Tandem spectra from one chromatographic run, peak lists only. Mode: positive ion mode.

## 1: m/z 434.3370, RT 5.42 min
91.059|2
106.065|3
107.080|2
108.085|12
124.078|26
134.066|3
136.080|100
137.085|12
148.079|3
150.061|3
152.075|47
153.079|8
160.083|3
162.093|2
174.095|6
175.100|3
187.100|2
188.111|2
217.146|2
231.167|2
245.175|2
258.191|3
278.170|3
398.318|5
399.324|2
416.325|54
417.326|10
418.324|2

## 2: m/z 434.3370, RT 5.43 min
93.062|3
106.073|1
108.085|19
109.100|2
118.070|2
124.079|33
125.087|3
134.066|3
136.080|100
137.084|12
150.062|4
152.075|58
153.081|4
154.091|3
160.081|4
161.090|4
174.099|2
175.103|6
208.100|4
244.179|2
245.169|2
258.189|3
300.205|1
372.329|3
398.315|5
399.324|2
416.325|53
417.326|17

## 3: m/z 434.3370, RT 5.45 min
81.074|2
93.059|2
108.085|20
109.088|3
118.071|2
123.070|7
124.080|26
125.083|3
134.062|6
136.080|100
137.083|19
138.091|3
148.081|4
150.063|4
152.074|60
153.077|6
154.089|3
160.083|4
161.092|2
162.095|2
174.096|11
175.100|5
188.112|2
258.194|3
398.319|7
399.313|2
416.325|72
417.331|19

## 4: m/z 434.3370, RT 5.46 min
69.071|1
91.059|3
93.062|1
96.085|2
108.084|16
118.070|2
124.079|18
125.084|1
132.080|1
134.065|3
136.080|100
137.086|12
148.080|4
150.062|3
152.075|45
153.080|4
154.089|3
160.079|4
174.096|7
175.100|3
192.142|2
208.104|1
398.316|8
399.305|2
416.326|42
416.387|1
417.330|13
418.330|1

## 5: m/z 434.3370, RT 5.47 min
79.052|2
108.084|16
123.073|3
124.080|34
125.084|2
134.065|6
136.080|100
137.074|2
137.084|10
147.077|2
148.080|3
150.063|2
152.075|47
153.073|4
154.092|2
161.086|2
162.093|3
174.095|7
188.114|5
208.101|5
244.177|2
247.201|3
308.035|1
398.315|9
399.315|2
416.324|45
417.330|17
418.331|2

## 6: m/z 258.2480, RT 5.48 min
57.076|8
71.083|14
71.099|10
72.048|90
73.051|8
83.091|17
85.104|26
128.070|9
136.080|9
136.949|9
141.074|9
152.064|8
170.106|13
181.110|8
187.101|12
188.900|8
202.071|8
209.137|8
212.251|35
213.256|23
224.172|9
227.147|33
230.253|100
240.240|55
241.231|8
242.254|8
243.174|8
258.246|11

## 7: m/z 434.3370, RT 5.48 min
79.059|2
108.086|11
110.057|2
118.067|2
123.069|2
124.080|26
125.081|2
131.056|1
134.062|3
136.080|100
137.085|10
148.080|2
149.195|2
150.060|4
152.076|38
153.078|3
154.090|5
161.088|3
162.094|3
174.100|3
188.116|2
208.104|3
272.210|1
286.223|2
398.312|6
399.334|2
416.323|47
417.323|11

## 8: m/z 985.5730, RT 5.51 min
985.567|100

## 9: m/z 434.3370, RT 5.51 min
80.053|2
81.073|2
95.091|2
108.085|12
118.070|2
123.073|4
124.080|18
128.068|3
134.060|3
135.069|1
136.080|100
137.083|10
148.081|2
150.062|2
152.074|49
152.104|2
153.080|2
154.091|6
162.093|3
174.092|5
188.115|2
216.147|2
286.222|2
331.222|2
344.253|1
398.313|5
416.327|46
417.333|14

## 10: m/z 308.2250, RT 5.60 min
78.048|2
81.073|2
91.063|2
122.077|2
138.129|2
149.143|2
170.036|2
192.873|5
192.889|2
207.082|2
207.899|2
209.005|3
209.879|100
210.876|3
210.888|11
217.040|2
221.098|2
225.900|2
227.890|22
228.893|8
229.895|6
240.251|2
250.910|7
268.913|4
270.916|2
282.099|2
289.185|2
289.209|2

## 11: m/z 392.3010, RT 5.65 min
81.049|25
82.049|3
95.064|4
138.071|100
139.074|11
156.081|5
392.301|1

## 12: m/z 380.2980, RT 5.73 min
81.049|22
95.063|6
95.126|2
110.077|2
128.979|2
138.070|100
139.058|1
139.075|8
156.080|10

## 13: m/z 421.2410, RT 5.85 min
109.031|4
120.967|7
129.987|2
136.074|2
139.075|2
141.093|16
146.987|100
162.948|3
173.087|3
189.173|3
199.170|2
203.049|10
221.060|47
240.047|2
241.182|2
253.044|3
268.181|3
271.134|3
279.166|2
281.101|2
282.749|2
294.934|2
321.154|29
322.146|3
322.163|2
404.353|2
407.158|2
421.236|8

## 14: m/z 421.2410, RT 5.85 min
94.030|2
105.032|1
119.090|1
132.094|5
136.060|1
141.093|8
142.097|3
144.097|1
146.987|100
147.109|1
147.987|3
183.024|3
203.051|8
221.060|39
222.063|9
247.076|4
277.129|6
281.051|2
285.047|1
307.139|1
320.892|2
321.150|37
321.301|1
322.159|8
361.188|2
363.174|2
403.218|1
421.243|12

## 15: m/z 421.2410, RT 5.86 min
120.971|1
141.092|6
146.986|100
148.060|1
162.947|2
199.946|2
203.048|16
205.057|2
221.059|57
222.055|1
227.045|1
241.182|1
307.160|1
321.150|43
321.374|1
322.147|6
421.238|12

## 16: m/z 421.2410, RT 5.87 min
96.070|1
120.970|5
141.095|10
143.094|1
146.985|100
147.989|1
148.988|2
152.076|3
203.051|4
221.060|46
222.064|2
223.065|1
241.186|1
284.354|1
321.152|50
322.154|5
325.167|1
364.843|1
421.241|15

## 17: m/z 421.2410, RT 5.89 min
85.082|1
95.056|2
120.968|1
141.091|5
142.097|3
146.986|100
187.107|2
203.051|6
221.062|31
247.070|3
321.151|35
322.158|6
421.240|16

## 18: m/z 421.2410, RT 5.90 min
107.090|1
118.997|1
136.085|3
141.092|13
146.986|100
147.017|1
147.985|7
152.070|6
161.977|1
162.942|4
185.119|1
189.061|1
203.051|15
204.052|1
221.061|55
221.194|1
241.210|1
242.190|1
277.129|2
321.151|45
321.186|1
322.148|8
322.165|2
347.846|1
421.239|16

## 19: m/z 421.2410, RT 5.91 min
96.084|2
120.964|1
120.971|5
138.068|1
140.988|2
141.091|10
146.986|100
147.988|4
148.985|1
149.028|2
152.076|2
162.954|2
166.075|1
169.016|1
174.061|1
176.913|1
203.051|10
210.110|2
221.059|46
222.064|1
225.134|1
241.191|4
247.068|1
321.152|38
322.150|4
341.174|1
402.179|1
421.245|8

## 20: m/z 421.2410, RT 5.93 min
81.072|3
107.078|3
116.055|3
120.945|3
120.967|11
122.074|3
132.005|3
132.062|3
136.085|3
137.098|4
141.087|5
146.987|100
166.121|4
195.190|5
203.056|4
205.150|3
221.063|57
222.075|3
247.083|3
267.124|3
281.873|3
283.857|3
284.814|3
309.174|3
320.864|3
321.155|45
332.884|3
354.313|3

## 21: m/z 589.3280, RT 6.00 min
83.012|2
95.051|2
97.030|4
98.037|2
111.050|2
112.053|4
125.052|2
127.043|2
139.084|2
140.047|2
142.065|7
155.068|14
156.081|4
171.067|17
182.161|2
199.100|5
200.103|3
215.091|4
243.128|6
244.137|2
259.122|9
264.207|1
277.129|3
287.144|2
485.256|3
517.778|2
521.367|3
589.324|100

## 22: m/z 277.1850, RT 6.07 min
88.026|6
91.056|12
105.076|11
107.054|12
116.070|6
131.093|7
132.909|28
133.919|29
135.911|6
141.076|6
144.098|9
149.912|31
150.917|32
157.113|6
159.121|15
161.104|6
164.084|7
165.060|8
167.926|16
168.098|6
177.128|8
179.113|100
217.167|9
219.142|26
220.146|8
235.175|77
236.182|22
236.937|6

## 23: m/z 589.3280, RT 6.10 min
83.012|2
111.045|2
112.053|3
127.041|1
139.076|1
141.062|1
142.065|6
143.068|1
155.071|7
166.129|1
170.102|1
171.067|8
186.087|1
199.100|2
200.108|2
214.123|1
215.091|2
216.104|1
243.131|4
246.102|1
259.121|3
324.145|1
393.192|2
394.193|1
396.218|1
485.260|1
486.253|1
589.326|100

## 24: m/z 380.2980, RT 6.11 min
62.963|1
68.054|3
81.048|46
82.054|5
93.072|2
95.065|10
106.070|2
107.090|1
117.078|3
121.066|1
121.115|3
138.070|100
139.076|10
150.056|3
156.084|11
160.085|2
167.090|1
168.077|2
198.153|3
243.196|1
243.967|2
261.903|1
262.858|1
299.846|1
338.391|2
341.023|1
380.297|3

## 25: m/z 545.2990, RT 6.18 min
83.016|1
98.037|3
111.043|2
112.053|4
125.056|1
127.037|12
142.069|2
155.072|2
156.083|5
162.999|2
164.116|1
170.117|1
199.098|1
215.084|2
216.098|2
243.121|2
337.174|1
349.153|2
349.172|3
379.185|3
410.793|1
424.108|1
425.220|1
441.223|1
442.243|2
486.774|1
543.791|2
545.299|100

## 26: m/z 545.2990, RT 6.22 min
86.014|1
95.038|1
111.049|2
112.057|1
127.041|8
139.074|2
155.074|1
156.079|4
171.059|1
199.107|1
211.080|1
215.088|13
215.160|1
243.135|2
251.122|1
253.013|1
271.121|1
291.124|1
349.164|2
356.275|1
367.805|1
401.818|1
425.198|2
441.234|2
470.756|1
482.008|1
523.297|1
545.301|100

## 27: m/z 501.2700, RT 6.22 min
91.056|2
98.038|3
111.046|5
112.052|3
127.037|2
139.073|2
142.064|6
165.147|3
171.072|3
192.176|2
199.099|3
200.113|2
215.083|3
231.142|2
239.187|2
255.235|7
263.109|2
263.125|2
291.144|4
297.033|3
305.143|5
379.771|2
381.193|2
383.187|2
397.205|9
398.219|7
435.406|2
501.274|100

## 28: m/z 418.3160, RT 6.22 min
81.049|19
82.050|1
95.064|9
109.041|2
124.054|1
138.071|100
139.072|5
156.081|11
177.072|2
418.314|2

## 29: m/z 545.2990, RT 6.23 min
91.061|1
95.049|1
111.044|7
122.069|1
127.040|2
129.101|1
135.050|1
140.086|1
142.064|7
156.079|2
161.142|3
171.064|2
178.096|1
215.096|3
243.133|1
245.147|1
247.112|2
292.141|1
292.904|3
323.198|2
326.262|1
349.167|2
397.155|2
425.200|2
440.219|1
441.229|2
535.840|1
545.298|100

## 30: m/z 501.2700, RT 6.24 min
68.019|1
80.057|2
83.016|4
98.036|1
112.056|4
119.088|1
127.039|2
142.062|4
155.068|7
171.063|4
173.134|2
200.135|1
234.112|1
264.982|2
291.136|2
305.142|4
325.150|2
347.088|2
381.181|2
382.181|1
395.173|1
396.220|1
397.203|3
407.807|3
408.791|2
425.815|1
498.441|1
501.270|100

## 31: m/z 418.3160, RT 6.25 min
81.049|30
92.060|2
95.061|5
107.090|1
124.058|2
136.086|1
138.070|100
138.885|1
139.074|12
147.936|2
156.076|1
156.094|2
157.084|3
223.036|1
400.289|1
418.311|1

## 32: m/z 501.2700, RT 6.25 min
94.077|2
95.090|2
98.036|5
112.044|2
112.054|2
123.083|2
129.051|2
132.083|2
135.051|2
155.075|2
171.067|4
199.100|2
256.245|3
263.117|2
264.111|6
283.209|2
305.154|9
307.155|2
324.151|4
325.993|2
368.299|3
396.187|2
397.190|4
407.791|4
407.809|3
445.061|3
491.738|9
501.270|100

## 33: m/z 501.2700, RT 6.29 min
98.036|9
125.091|9
141.062|10
149.963|8
153.041|22
164.085|16
171.074|12
181.108|8
182.038|11
220.108|22
263.100|9
270.095|9
291.141|9
305.138|19
351.171|12
379.162|18
381.180|9
386.773|9
396.191|9
397.207|22
407.785|11
407.808|10
412.193|20
491.440|12
501.275|100

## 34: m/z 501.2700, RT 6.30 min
95.053|13
112.047|13
127.043|13
142.063|12
147.117|13
155.068|14
183.090|16
187.975|15
254.298|19
263.108|13
272.163|15
278.268|17
305.158|18
329.221|16
335.995|13
372.234|15
381.184|13
407.797|21
416.194|12
443.520|18
443.802|12
501.274|100

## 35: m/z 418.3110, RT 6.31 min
81.049|18
81.113|2
83.058|1
93.082|2
95.066|9
108.083|1
125.074|1
137.882|1
138.070|100
138.108|2
139.071|6
156.080|10
209.131|2
210.169|1
218.184|2
229.112|5
418.310|3

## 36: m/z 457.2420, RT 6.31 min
68.051|2
81.049|2
95.063|13
95.090|4
97.105|2
109.043|2
109.097|2
109.107|3
122.107|2
124.088|2
130.071|3
138.071|100
139.077|2
161.124|7
165.129|2
166.924|3
179.143|6
216.949|2
258.107|2
259.114|2
263.116|5
311.136|2
323.272|8
324.283|2
378.789|2
396.838|3
405.261|2
457.245|9

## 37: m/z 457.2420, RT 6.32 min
81.048|5
95.066|2
105.077|2
109.040|2
110.094|2
116.860|3
119.089|2
123.084|3
137.098|2
138.071|100
149.137|2
151.151|2
162.101|3
167.149|2
167.159|2
174.041|2
179.150|5
230.991|3
233.051|2
269.238|2
305.256|3
323.217|2
323.255|5
323.275|5
336.308|3
337.140|3
419.301|3
457.247|21

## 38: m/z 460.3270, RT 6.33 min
81.049|6
81.073|5
83.089|2
93.068|1
93.075|2
95.065|4
96.069|2
101.115|1
105.069|2
107.086|2
109.107|1
123.084|1
135.123|2
138.070|100
139.077|4
156.082|2
161.107|2
165.137|2
167.072|1
170.095|1
179.145|3
251.146|1
264.284|1
277.262|2
314.857|1
323.263|12
324.261|8
345.829|2

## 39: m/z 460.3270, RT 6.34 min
66.039|3
81.049|5
91.056|1
93.071|2
95.064|13
109.104|2
121.105|4
133.104|2
135.124|3
138.071|100
139.076|5
140.084|2
167.143|2
167.920|1
171.123|3
179.144|3
181.164|3
203.187|1
305.252|2
323.267|12
324.273|5
405.272|2

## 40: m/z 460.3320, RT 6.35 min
81.048|7
83.092|1
93.073|2
95.064|10
98.069|2
107.088|3
111.088|1
121.108|3
130.076|1
133.107|2
137.880|1
138.071|100
138.836|3
139.077|4
167.145|1
178.168|2
179.139|1
179.157|1
196.148|1
233.126|1
235.957|1
277.255|2
287.232|1
323.267|9
324.266|3
325.267|2
405.279|2
442.333|3

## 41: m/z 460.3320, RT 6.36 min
65.040|1
81.048|5
95.056|6
95.065|7
96.042|2
107.092|3
109.075|2
110.075|2
111.077|2
112.088|1
122.102|3
128.059|2
138.071|100
139.076|4
154.131|1
156.080|3
157.073|4
163.121|2
177.175|1
179.119|2
179.142|1
199.157|4
205.200|1
278.171|2
305.254|4
323.278|2
351.157|2
460.327|5

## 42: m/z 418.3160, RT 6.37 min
81.048|27
95.066|13
106.045|2
110.059|4
123.075|3
126.030|2
129.073|2
136.086|2
138.070|100
138.094|4
139.069|2
139.081|13
140.076|4
156.087|2
169.045|1
184.084|3
205.138|4
210.090|2
225.235|2
246.106|1
359.181|2
376.305|1

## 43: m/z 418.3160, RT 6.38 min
79.058|2
81.049|15
88.024|1
95.063|10
95.087|1
95.099|3
98.988|1
105.074|1
109.044|2
133.985|2
138.072|100
139.072|8
141.019|2
146.003|1
156.048|2
156.085|10
161.080|2
163.038|3
170.023|1
177.088|1
182.092|1
203.109|1
342.808|2
387.937|2
418.316|10

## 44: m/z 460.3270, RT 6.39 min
81.054|5
95.064|12
95.095|9
105.073|4
107.090|7
109.105|4
113.024|10
123.079|4
125.101|8
136.073|6
138.071|100
138.135|3
139.076|10
141.019|5
149.152|3
163.142|3
167.148|10
170.065|3
186.143|10
200.082|5
219.211|4
255.996|5
268.142|5
287.242|13
305.258|12
323.265|13
324.268|4
374.314|4

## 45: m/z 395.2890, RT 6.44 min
67.041|4
81.048|16
82.049|6
83.061|5
94.069|5
95.085|4
106.065|4
109.105|4
118.070|10
137.081|4
138.070|100
139.071|4
153.125|4
156.078|11
176.110|4
207.078|7
276.868|5
286.144|4

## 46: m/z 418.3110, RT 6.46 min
68.050|2
79.063|3
81.045|15
93.074|1
95.063|6
107.085|1
116.059|2
124.051|4
138.070|100
139.074|15
156.082|3
165.137|2
185.098|1
185.115|2
210.094|1
222.020|1
239.098|1
243.200|1
320.864|1
331.327|5
359.826|1
376.335|2
379.188|1
385.340|3
418.313|2

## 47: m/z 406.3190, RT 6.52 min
81.048|21
95.064|4
112.081|1
138.071|100
139.074|5
156.081|11
406.319|3

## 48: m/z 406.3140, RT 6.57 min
81.048|26
95.062|6
96.041|1
138.071|100
139.073|11
156.080|4
406.317|3

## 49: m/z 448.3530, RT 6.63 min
95.088|1
106.068|4
107.073|2
108.084|16
109.089|2
118.067|1
123.071|2
124.081|18
125.086|4
135.065|2
136.080|100
137.083|10
148.079|1
150.060|2
152.075|49
153.076|3
154.087|2
174.097|4
177.060|1
330.375|2
348.826|1
412.330|4
430.345|14
431.346|5

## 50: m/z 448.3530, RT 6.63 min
93.059|2
96.086|1
106.070|7
108.083|14
117.060|2
123.073|1
124.081|20
134.065|7
136.080|100
137.085|9
144.091|1
148.084|1
150.064|1
152.075|53
153.079|5
154.088|2
174.098|2
430.341|22
431.342|5
432.358|1

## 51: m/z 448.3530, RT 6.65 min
81.075|1
93.057|1
106.068|9
107.090|1
108.085|16
109.092|2
118.071|2
121.099|2
123.074|2
124.080|19
125.076|1
125.087|1
134.064|8
135.067|2
136.080|100
137.083|10
147.069|1
148.079|2
150.059|3
152.075|43
153.078|3
154.082|1
154.092|2
174.091|2
347.829|1
412.335|2
430.345|16
431.343|4

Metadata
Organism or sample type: Burkholderia glumae
Mass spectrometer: Xevo G2 Q-Tof
Preparation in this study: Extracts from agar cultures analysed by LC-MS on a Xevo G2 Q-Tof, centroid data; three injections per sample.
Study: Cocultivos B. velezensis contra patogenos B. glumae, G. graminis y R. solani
